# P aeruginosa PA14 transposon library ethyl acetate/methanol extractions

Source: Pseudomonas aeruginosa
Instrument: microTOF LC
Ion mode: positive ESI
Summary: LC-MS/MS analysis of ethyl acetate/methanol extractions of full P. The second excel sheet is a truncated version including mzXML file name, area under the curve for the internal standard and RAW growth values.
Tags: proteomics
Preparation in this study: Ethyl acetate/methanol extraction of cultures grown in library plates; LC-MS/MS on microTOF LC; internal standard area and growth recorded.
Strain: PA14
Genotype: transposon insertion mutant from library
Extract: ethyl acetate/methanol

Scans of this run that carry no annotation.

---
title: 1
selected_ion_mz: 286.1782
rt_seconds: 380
masses: [286.179, 284.312, 282.271, 273.208, 272.202, 258.182, 232.166, 231.157, 216.108, 215.087, 202.079, 201.071, 200.065, 198.088, 189.067, 188.066, 187.054, 186.052, 185.069, 184.061, 183.059, 177.067, 176.063, 175.058, 161.103, 159.062, 147.061, 146.052]
heights: [100, 5, 11, 35, 21, 6, 5, 5, 5, 6, 7, 7, 14, 7, 6, 16, 9, 61, 6, 15, 5, 5, 8, 53, 6, 7, 5, 13]

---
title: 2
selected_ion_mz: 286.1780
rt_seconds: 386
masses: [286.178, 284.192, 272.189, 270.184, 230.112, 216.080, 202.077, 200.065, 189.076, 188.060, 187.055, 186.051, 184.078, 176.182, 176.072, 175.057, 173.074, 156.038, 148.068, 147.060, 146.055, 133.045, 109.089]
heights: [100, 5, 4, 9, 4, 6, 5, 9, 9, 18, 25, 85, 6, 5, 4, 38, 5, 8, 7, 11, 17, 8, 8]

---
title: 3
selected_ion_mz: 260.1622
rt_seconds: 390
masses: [260.164, 258.150, 188.058, 186.041, 176.072, 175.996, 175.057, 160.053, 159.062, 147.058, 141.980, 133.041, 119.061]
heights: [100, 5, 10, 7, 3, 4, 28, 8, 5, 12, 5, 5, 7]

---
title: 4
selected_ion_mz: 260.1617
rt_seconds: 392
masses: [260.161, 258.169, 188.069, 186.047, 184.070, 176.067, 175.057, 161.038, 159.058, 147.064, 146.051]
heights: [100, 7, 7, 19, 5, 6, 27, 15, 11, 13, 15]

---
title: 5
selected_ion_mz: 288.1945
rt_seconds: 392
masses: [288.196, 286.179, 258.147, 202.083, 201.076, 198.086, 189.076, 188.070, 187.058, 186.050, 184.076, 176.062, 175.052, 174.048, 160.069, 148.064, 146.053, 118.062, 117.039]
heights: [100, 71, 3, 4, 4, 3, 4, 23, 3, 47, 4, 9, 21, 9, 4, 3, 9, 5, 4]

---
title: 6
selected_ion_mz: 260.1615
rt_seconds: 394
masses: [260.163, 190.080, 188.059, 187.057, 186.056, 176.081, 175.061, 174.040, 147.065, 146.058]
heights: [100, 7, 7, 4, 11, 5, 56, 4, 4, 8]

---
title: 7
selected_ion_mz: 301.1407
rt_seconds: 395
masses: [288.225, 287.226, 286.213, 272.221, 231.187, 212.237, 200.074, 186.099, 175.062, 172.069, 159.063]
heights: [33, 33, 100, 30, 44, 34, 27, 24, 42, 61, 38]

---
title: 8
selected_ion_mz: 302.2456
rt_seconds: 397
masses: [302.244, 300.232, 287.223, 286.218, 285.191, 251.128, 230.150, 212.230, 188.051, 186.083, 172.068]
heights: [100, 14, 17, 7, 7, 6, 5, 6, 5, 7, 8]

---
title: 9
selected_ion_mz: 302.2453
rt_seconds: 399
masses: [302.247, 300.235, 288.222, 287.215, 286.199, 272.198, 245.173, 230.160, 212.232, 202.089, 201.076, 196.046, 161.030, 109.089]
heights: [100, 8, 7, 14, 18, 14, 6, 4, 9, 5, 5, 6, 8, 6]

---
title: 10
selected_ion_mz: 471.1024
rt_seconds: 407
masses: [471.108, 469.351, 427.342, 391.407, 369.344, 350.099, 286.038, 283.997, 268.008, 247.243, 173.111, 172.109, 149.117, 123.102, 116.046]
heights: [21, 11, 8, 5, 7, 5, 13, 7, 5, 6, 5, 100, 5, 6, 11]

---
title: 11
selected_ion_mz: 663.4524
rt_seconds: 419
masses: [663.451, 609.397, 608.396, 607.392, 552.336, 551.330, 496.268, 495.266, 440.202, 439.204, 384.144, 383.140, 327.074]
heights: [6, 4, 9, 24, 24, 67, 24, 100, 12, 62, 5, 25, 6]

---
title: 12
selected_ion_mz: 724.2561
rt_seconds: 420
masses: [686.439, 685.435, 685.225, 684.239, 683.233]
heights: [25, 100, 5, 5, 18]
